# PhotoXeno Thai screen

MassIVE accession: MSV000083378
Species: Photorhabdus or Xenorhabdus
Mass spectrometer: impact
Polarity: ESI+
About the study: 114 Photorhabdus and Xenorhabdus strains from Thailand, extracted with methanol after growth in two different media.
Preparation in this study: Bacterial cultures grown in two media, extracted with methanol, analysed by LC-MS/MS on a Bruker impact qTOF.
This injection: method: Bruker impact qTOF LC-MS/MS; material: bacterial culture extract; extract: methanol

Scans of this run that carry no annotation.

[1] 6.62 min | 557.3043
102.066|23;124.080|31;133.085|100;144.076|41;146.093|24;
155.099|31;166.090|49;168.106|14;177.112|57;188.103|40;
199.125|21;210.116|22;221.138|32;232.129|26;243.151|17;
254.143|18;265.164|17;557.309|53

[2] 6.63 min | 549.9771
102.067|31;111.072|5;117.090|5;124.080|38;131.070|6;
133.085|100;134.089|5;146.093|18;155.099|46;168.107|9;
175.096|6;177.112|67;199.125|32;221.138|36;243.151|18;
265.164|16;270.113|8;299.173|26

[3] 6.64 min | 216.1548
115.053|39;128.061|16;129.070|7;142.065|18;143.086|8;
146.116|20;152.106|7;154.065|6;155.072|6;156.139|8;
168.082|11;170.059|37;170.096|100;171.100|13;191.085|20;
192.092|7;198.091|54;199.095|8

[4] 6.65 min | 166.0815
101.004|9;103.053|89;105.044|20;107.054|7;114.985|13;
115.054|46;116.055|8;117.055|12;117.070|19;119.072|8;
120.080|100;121.080|13;122.083|15;125.047|10;128.061|15;
131.052|8;150.106|11;155.026|8

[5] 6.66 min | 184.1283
97.966|46;100.930|23;102.090|31;103.054|33;107.010|18;
110.062|38;113.038|19;113.963|31;115.053|100;118.943|18;
128.059|27;128.938|37;135.092|17;142.066|35;144.080|20;
146.083|22;170.061|29;178.077|19

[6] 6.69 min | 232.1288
103.053|27;104.050|24;105.031|9;106.063|7;115.053|16;
118.065|8;119.048|73;119.071|8;120.053|7;120.080|100;
121.082|10;125.069|6;130.066|7;144.079|8;170.060|8;
188.106|17;202.076|8;214.110|7

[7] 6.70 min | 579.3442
102.066|28;117.090|5;124.080|33;131.070|6;133.085|100;
144.077|5;146.093|19;155.098|41;168.107|11;177.112|73;
190.119|5;199.126|30;221.139|36;243.152|20;265.165|17;
287.177|5;299.173|8;309.191|7

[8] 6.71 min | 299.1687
105.032|31;115.054|14;117.068|23;118.065|18;119.048|12;
120.081|56;144.085|15;153.058|12;167.074|13;168.081|22;
192.093|15;194.063|17;203.085|24;212.053|22;214.069|12;
220.090|25;258.059|33;299.173|100

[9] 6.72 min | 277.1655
103.053|7;115.054|4;118.065|6;120.080|100;121.083|6;
130.065|4;191.085|18;192.093|32;199.122|3;202.077|8;
203.085|9;205.100|6;210.091|4;219.080|4;220.089|32;
221.093|3;228.102|16;229.105|3

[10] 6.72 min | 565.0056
102.066|41;124.080|36;133.085|100;134.089|14;146.093|40;
155.098|59;166.090|14;177.112|93;190.120|12;199.125|41;
221.139|44;243.152|25;265.164|24;270.114|23;282.119|15;
302.082|15;314.138|18;319.143|14

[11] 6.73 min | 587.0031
102.067|26;124.079|42;133.085|100;144.077|20;146.093|22;
155.098|23;166.090|45;168.107|17;177.112|65;188.104|19;
199.125|22;210.116|22;221.138|31;232.129|21;243.151|14;
254.141|18;265.164|30;337.209|39

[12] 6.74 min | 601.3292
102.067|22;124.080|27;133.085|100;144.076|36;146.093|24;
155.099|30;166.090|35;177.112|64;188.103|30;199.125|23;
210.116|22;221.138|38;232.128|21;243.150|15;254.142|18;
265.166|11;276.154|12;601.336|25

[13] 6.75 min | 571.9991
102.068|19;133.085|100;144.076|19;146.092|29;155.098|18;
160.041|19;166.090|24;177.112|64;188.103|22;210.114|17;
221.139|30;272.125|20;296.087|21;299.172|22;302.084|37;
319.142|27;327.142|19;477.765|15

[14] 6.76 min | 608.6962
102.066|28;117.090|6;124.080|33;131.069|6;133.085|100;
146.093|22;155.098|43;168.106|12;175.097|6;177.112|73;
188.103|6;190.120|7;199.125|36;221.139|40;243.151|23;
265.165|21;287.178|6;309.192|6

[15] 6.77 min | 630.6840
102.066|15;124.080|23;133.085|99;144.076|37;146.093|16;
155.098|19;166.090|43;177.112|58;188.103|44;199.125|19;
210.116|24;221.138|27;232.129|20;243.151|17;254.142|20;
265.165|13;629.032|13;630.685|100

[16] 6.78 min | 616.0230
102.067|18;117.090|10;124.080|34;133.085|100;144.076|32;
146.094|15;155.099|20;166.089|43;177.112|60;188.103|36;
199.125|17;210.116|23;221.139|33;232.129|26;243.151|15;
254.143|15;265.164|12;276.155|13

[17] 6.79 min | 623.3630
102.066|23;117.090|5;124.080|29;133.085|100;134.088|5;
144.077|5;146.093|20;155.098|40;168.107|9;177.112|63;
188.103|6;190.121|5;199.125|32;221.138|37;243.151|23;
265.165|18;287.178|5;309.192|6

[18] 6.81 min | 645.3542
102.066|22;124.080|24;133.085|100;144.076|42;146.093|14;
155.099|21;166.090|55;177.113|51;188.103|40;199.125|16;
210.117|29;221.138|30;232.129|22;254.143|12;265.165|16;
276.156|14;643.706|16;645.360|90

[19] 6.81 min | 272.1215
115.052|4;120.080|20;141.069|10;153.057|15;167.073|13;
168.081|18;170.097|100;171.099|17;182.097|7;196.076|18;
204.138|6;210.092|9;212.107|4;214.087|9;228.102|17;
238.087|54;239.089|9;256.097|9

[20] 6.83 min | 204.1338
103.054|40;115.054|56;116.062|31;118.066|35;121.075|30;
127.054|100;128.062|49;129.068|44;144.045|27;146.071|51;
154.067|33;155.060|47;156.080|36;160.022|24;171.090|24;
189.067|26;190.078|44;202.078|64

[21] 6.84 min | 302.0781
104.048|38;105.032|82;115.053|55;130.065|38;134.958|51;
166.064|55;167.074|95;168.078|45;180.082|39;182.057|38;
194.060|69;212.053|49;214.070|52;220.088|49;258.059|100;
286.053|42;299.172|86;300.176|35

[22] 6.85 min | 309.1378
103.053|2;129.102|2;130.065|16;131.067|2;157.075|4;
169.077|10;170.083|7;171.090|3;183.092|19;184.096|3;
231.095|4;247.122|3;248.131|40;249.134|7;261.138|36;
262.145|11;263.148|2;309.142|100

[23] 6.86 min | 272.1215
111.984|35;116.048|20;120.081|20;128.060|8;144.044|100;
145.048|12;153.069|8;167.070|10;168.080|11;170.097|22;
180.082|19;182.096|12;204.138|8;205.102|10;228.101|13;
232.112|20;238.088|9;260.144|17

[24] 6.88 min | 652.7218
102.066|31;111.072|7;117.091|10;124.079|28;133.085|100;
134.090|6;146.093|29;155.099|37;166.090|8;168.106|14;
177.112|64;199.125|32;221.138|39;243.150|28;265.165|20;
304.096|6;309.190|10;369.181|9

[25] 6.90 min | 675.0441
102.066|17;124.080|26;133.085|100;144.076|43;146.093|25;
155.099|21;166.090|46;177.112|75;188.103|37;199.125|24;
210.116|30;221.138|34;232.129|20;243.151|16;254.142|14;
265.164|18;394.163|16;675.044|32

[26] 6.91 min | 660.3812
124.080|21;133.085|51;144.076|10;146.093|11;155.097|16;
166.090|9;177.113|31;188.103|14;189.101|9;210.116|8;
221.139|19;243.151|13;282.116|13;335.175|100;336.178|25;
363.099|13;381.108|68;382.111|10

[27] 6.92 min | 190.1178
97.968|20;103.052|79;105.031|23;110.059|74;115.053|52;
116.047|23;117.057|25;120.079|100;128.060|38;130.066|23;
146.062|26;146.956|21;149.004|26;152.015|21;164.999|27;
172.968|25;174.961|46;188.107|27

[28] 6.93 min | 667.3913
102.067|21;117.090|10;124.079|33;131.069|9;133.085|100;
144.077|13;146.093|17;155.098|28;166.090|9;167.087|9;
177.112|70;199.124|24;221.137|31;243.151|28;265.165|20;
282.116|17;304.097|17;389.151|40

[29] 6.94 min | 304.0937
105.032|32;105.069|39;118.065|57;120.080|91;121.065|31;
134.954|44;154.064|37;164.049|31;167.074|58;168.081|36;
182.060|48;194.059|42;200.053|30;212.051|59;218.099|62;
242.064|36;258.057|100;286.053|44

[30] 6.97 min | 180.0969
97.967|5;101.001|14;103.053|47;103.078|4;104.057|4;
105.070|6;114.970|3;115.053|3;117.070|9;118.063|4;
120.080|100;121.066|6;121.083|8;134.953|4;135.091|5;
137.071|4;142.063|4;168.067|3

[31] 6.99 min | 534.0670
102.066|51;111.072|6;124.080|44;131.070|7;133.085|100;
134.088|5;144.076|9;146.093|30;155.099|36;166.089|6;
168.107|20;177.112|62;190.120|9;199.125|25;221.138|32;
243.150|13;265.165|16;309.190|6

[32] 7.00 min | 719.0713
102.066|14;124.080|25;133.085|100;144.076|28;146.094|20;
166.091|21;168.105|12;177.112|56;188.102|25;199.123|12;
221.138|31;232.132|15;265.165|11;276.154|11;304.098|39;
401.147|10;441.299|15;719.079|15

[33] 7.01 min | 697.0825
102.066|29;117.090|17;124.080|31;133.085|100;144.077|19;
146.093|15;155.097|16;160.043|11;166.090|17;168.106|12;
177.112|50;199.126|13;210.115|18;221.138|24;232.130|17;
243.149|24;254.143|22;265.165|22

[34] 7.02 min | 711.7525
102.067|18;117.090|21;124.080|38;131.069|13;133.086|100;
144.076|20;145.074|12;146.093|23;155.099|36;177.112|62;
188.102|15;199.124|12;212.133|13;221.139|22;243.152|23;
284.126|14;287.181|14;309.191|16

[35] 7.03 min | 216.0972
115.053|87;116.059|13;127.053|7;128.061|100;129.068|42;
140.049|7;141.069|5;142.065|42;143.085|96;144.087|11;
152.061|7;153.069|17;154.066|7;155.062|14;168.081|12;
169.088|8;170.096|58;171.100|8

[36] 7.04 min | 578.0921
102.067|39;117.090|6;124.080|44;133.085|100;144.076|8;
146.093|31;155.099|34;166.090|8;168.106|14;177.112|66;
188.103|9;190.120|8;199.125|26;210.116|6;221.138|30;
243.151|19;265.165|15;309.191|7

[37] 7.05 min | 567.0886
102.067|36;120.080|10;124.080|46;133.085|100;146.093|35;
155.098|43;166.087|34;168.107|18;177.112|64;190.119|7;
199.125|33;221.139|31;238.123|13;243.152|18;265.165|16;
284.128|96;285.131|18;565.372|12

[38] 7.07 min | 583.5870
102.066|32;117.090|8;124.080|41;133.085|100;144.076|18;
146.093|28;155.098|34;166.090|18;168.107|15;177.112|55;
188.103|15;199.126|22;210.116|11;221.138|25;232.130|7;
243.150|13;265.164|10;306.110|9

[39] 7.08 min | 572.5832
102.067|55;124.080|44;133.085|100;144.077|18;146.093|35;
155.099|43;166.089|13;168.107|15;177.112|73;188.104|13;
190.120|10;199.126|28;210.117|10;221.138|33;232.129|11;
243.151|14;265.165|17;284.127|11

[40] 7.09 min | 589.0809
102.066|35;117.090|6;124.080|44;133.085|100;144.076|7;
146.093|34;155.098|43;168.107|18;175.096|6;177.112|68;
188.104|7;190.120|7;199.126|30;221.138|36;243.151|19;
265.164|15;306.110|13;309.191|8

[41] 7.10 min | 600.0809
102.066|35;117.090|8;124.080|39;133.085|100;144.077|8;
146.093|30;155.099|36;166.089|10;168.107|17;177.112|71;
188.103|8;190.119|9;199.125|27;221.138|35;232.129|6;
243.152|19;265.163|16;309.190|7

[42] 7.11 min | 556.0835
102.066|28;117.090|11;124.080|33;133.085|58;146.093|16;
155.099|18;166.090|12;168.107|15;177.111|47;188.104|16;
199.123|16;221.137|18;243.152|12;272.126|100;273.130|20;
304.098|19;306.109|22;307.113|8

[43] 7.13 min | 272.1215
100.075|100;101.079|5;115.052|3;116.049|9;121.077|3;
142.064|8;143.060|53;144.063|6;170.060|9;194.990|2;
210.102|27;211.104|6;212.107|4;214.087|4;226.085|6;
238.097|18;239.100|4;270.123|7

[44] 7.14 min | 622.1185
102.066|31;117.090|7;124.080|41;133.085|100;144.077|9;
146.093|27;155.098|32;166.090|9;168.107|15;177.112|64;
188.103|7;190.119|9;199.125|27;210.116|7;221.138|31;
243.152|16;265.164|15;309.191|8

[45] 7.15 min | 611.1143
102.066|35;124.080|39;131.069|8;133.085|100;144.076|10;
146.093|37;155.098|40;166.090|13;168.107|17;177.111|64;
188.104|8;190.120|11;199.125|27;221.138|33;232.129|8;
243.151|14;265.164|16;333.157|8

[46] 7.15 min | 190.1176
97.969|75;103.054|44;105.033|61;110.059|100;115.055|43;
117.068|34;120.080|44;126.037|32;128.060|37;128.962|27;
129.069|25;135.043|39;142.039|33;142.064|32;160.110|29;
164.106|34;165.070|58;177.072|25

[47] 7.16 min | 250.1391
103.053|21;104.050|14;115.054|14;117.070|11;118.064|22;
120.080|61;128.061|53;129.069|100;130.072|15;131.085|16;
132.101|20;141.070|11;155.059|11;156.079|12;157.065|31;
184.074|11;202.086|72;203.088|10

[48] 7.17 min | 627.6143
102.066|34;117.090|9;124.080|46;133.085|100;144.076|17;
146.093|42;155.098|38;166.090|17;168.107|17;177.112|75;
188.103|20;199.125|23;221.138|40;232.130|9;243.151|19;
265.163|16;320.126|15;333.157|30

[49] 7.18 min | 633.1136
102.066|30;117.090|10;124.080|37;131.069|8;133.085|100;
146.093|30;155.099|29;166.091|9;168.107|17;177.112|77;
190.120|11;199.125|28;221.138|33;243.151|24;265.165|16;
309.190|10;320.125|17;333.157|24

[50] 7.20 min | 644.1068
102.066|23;117.090|7;124.080|34;133.085|77;134.089|6;
146.093|25;155.098|29;166.090|7;168.107|12;177.112|52;
188.103|5;199.125|22;221.138|25;243.151|12;265.164|14;
309.191|6;333.157|100;334.160|19

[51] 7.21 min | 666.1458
102.066|29;117.090|8;124.080|40;133.085|100;144.076|11;
146.093|28;155.098|33;166.090|12;168.107|19;177.112|69;
188.103|10;190.120|9;199.125|25;221.138|35;232.129|8;
243.151|19;265.164|19;309.190|11

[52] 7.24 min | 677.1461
102.066|26;117.090|11;124.080|38;133.085|100;144.076|12;
146.093|29;155.098|32;166.090|11;168.107|16;177.112|72;
188.103|13;190.120|9;199.124|30;210.116|10;221.138|39;
232.129|7;243.151|20;265.164|17

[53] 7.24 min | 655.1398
102.067|36;117.091|15;124.080|40;133.085|100;144.076|14;
146.093|31;155.098|38;166.090|12;168.107|19;177.112|72;
188.104|13;190.119|11;199.124|24;221.137|36;232.128|14;
243.151|22;254.142|9;265.165|23

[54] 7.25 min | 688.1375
102.067|32;117.090|9;124.080|45;133.085|100;144.076|14;
146.093|31;155.099|31;166.090|14;168.107|20;177.112|74;
188.103|10;190.120|8;199.125|25;210.116|11;221.138|34;
243.151|18;265.164|17;309.192|9

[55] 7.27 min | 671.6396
102.067|33;124.080|32;133.085|100;144.077|14;146.093|22;
155.098|31;166.090|28;168.107|23;177.112|63;188.103|18;
190.120|12;199.124|32;221.138|32;232.129|17;234.090|11;
243.152|13;265.165|19;309.190|18

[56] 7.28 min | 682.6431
102.066|46;117.090|12;124.079|26;131.069|13;133.085|100;
144.077|14;146.093|42;155.099|34;166.090|19;168.107|14;
177.112|61;188.104|12;199.124|23;210.116|11;221.138|35;
243.151|12;265.165|19;309.191|11

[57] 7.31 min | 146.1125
95.939|11;101.035|17;103.053|100;105.058|11;115.055|11;
116.049|12;116.062|11;117.060|18;118.066|15;121.928|16;
128.045|28;128.063|15;130.038|12;131.090|26;134.018|22;
134.913|22;143.074|18;144.042|17

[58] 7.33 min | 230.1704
103.053|14;104.048|100;105.032|18;115.053|7;116.048|11;
128.048|8;129.070|6;141.069|5;144.044|21;146.117|74;
147.121|9;155.058|5;156.081|15;170.153|9;181.097|15;
184.076|5;202.077|6;212.107|10

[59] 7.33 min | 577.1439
102.066|47;117.090|9;124.080|61;131.070|8;133.085|100;
134.088|7;144.076|14;146.093|36;155.098|36;166.090|11;
168.107|20;177.112|69;188.103|10;190.119|12;199.125|27;
221.138|35;243.151|14;265.165|16

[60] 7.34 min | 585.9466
102.066|40;117.090|8;124.080|52;133.085|100;144.076|11;
146.093|35;155.099|34;166.089|12;168.107|18;177.112|64;
188.102|8;190.120|11;199.125|22;221.138|31;232.129|6;
243.151|13;265.165|14;309.191|6

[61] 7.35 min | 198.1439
98.059|43;108.079|18;116.976|21;117.067|18;124.110|17;
127.053|84;128.058|28;129.070|27;137.069|21;143.071|30;
144.080|29;145.065|35;153.062|21;154.065|92;155.060|100;
156.062|22;182.061|37;191.085|24

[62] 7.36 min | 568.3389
102.066|39;117.090|7;124.080|59;133.085|100;144.076|17;
146.093|36;155.098|41;166.090|12;168.107|15;177.112|72;
188.103|15;190.120|11;199.125|20;221.138|33;232.130|12;
243.151|14;254.142|8;265.165|9

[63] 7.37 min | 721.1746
102.067|28;124.081|22;133.085|100;144.077|24;146.094|21;
155.098|32;166.090|16;177.112|78;190.121|14;199.125|26;
210.117|14;212.133|9;221.137|30;232.129|17;235.793|13;
243.149|21;265.165|11;309.190|14

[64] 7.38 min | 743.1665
102.066|19;117.089|13;124.080|36;131.070|14;133.085|100;
144.077|16;146.093|23;155.098|23;166.089|25;168.107|20;
177.112|52;188.103|11;190.120|10;199.125|17;212.133|9;
221.137|27;243.151|12;265.166|14

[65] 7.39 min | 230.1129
115.053|5;128.061|12;129.069|29;130.070|3;141.069|19;
143.073|3;146.118|4;156.080|32;157.084|5;168.080|3;
169.087|3;170.096|8;184.076|31;184.112|39;185.079|4;
185.115|6;212.107|100;213.110|15

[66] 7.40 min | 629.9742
102.066|41;117.090|8;124.080|50;133.085|100;144.076|13;
146.093|34;155.098|31;166.090|12;168.107|17;177.112|62;
188.103|10;190.120|11;199.125|26;210.116|9;221.138|32;
232.129|7;243.151|14;265.165|13

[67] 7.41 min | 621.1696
102.066|38;117.090|8;124.080|55;133.085|100;144.076|12;
146.093|34;155.098|33;166.090|14;168.106|19;177.112|65;
188.103|11;190.120|10;199.125|25;210.116|8;221.138|33;
232.129|9;243.151|17;265.165|15

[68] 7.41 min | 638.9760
102.067|40;117.090|11;124.080|49;133.085|100;144.076|14;
146.093|35;155.099|33;166.090|14;168.107|21;177.112|67;
188.103|12;190.120|10;199.125|25;210.116|9;221.138|34;
232.129|9;243.151|16;265.165|15

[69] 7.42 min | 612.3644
102.066|31;124.080|55;133.085|100;144.077|16;146.094|32;
155.098|38;166.089|17;168.107|17;177.112|59;188.103|16;
190.120|11;199.125|25;210.117|9;221.139|29;232.129|9;
243.150|15;254.142|8;265.164|18

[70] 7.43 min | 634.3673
102.066|44;117.090|8;124.080|53;133.085|100;144.077|15;
146.093|36;155.098|33;166.090|15;168.106|20;177.112|69;
188.103|14;190.120|9;199.125|27;210.116|10;221.138|35;
232.130|10;243.152|16;265.164|17

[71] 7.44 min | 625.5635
102.066|35;117.090|8;124.080|45;133.085|100;134.089|7;
144.076|14;146.093|31;155.099|26;166.090|15;168.107|14;
177.112|60;188.103|13;190.120|7;199.125|18;210.116|9;
221.138|33;243.151|13;265.164|14

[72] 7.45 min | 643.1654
102.066|36;117.090|10;124.080|53;131.070|7;133.085|100;
144.076|17;146.093|38;155.098|31;166.089|18;168.107|22;
177.112|66;188.103|13;190.120|13;199.125|26;210.116|12;
221.139|30;243.151|12;265.164|16

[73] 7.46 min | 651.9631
102.066|37;117.090|9;124.080|51;133.085|100;144.076|16;
146.093|38;155.098|30;166.090|14;168.107|20;177.112|59;
188.103|15;190.120|11;199.125|25;210.116|11;221.138|36;
232.130|8;243.150|12;265.164|19

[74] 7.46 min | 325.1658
105.033|37;118.063|18;119.048|22;120.081|36;121.010|20;
125.029|17;130.064|27;152.948|24;168.922|16;180.098|19;
186.034|17;200.072|24;203.087|20;231.100|19;242.085|16;
278.062|39;305.080|17;325.170|100
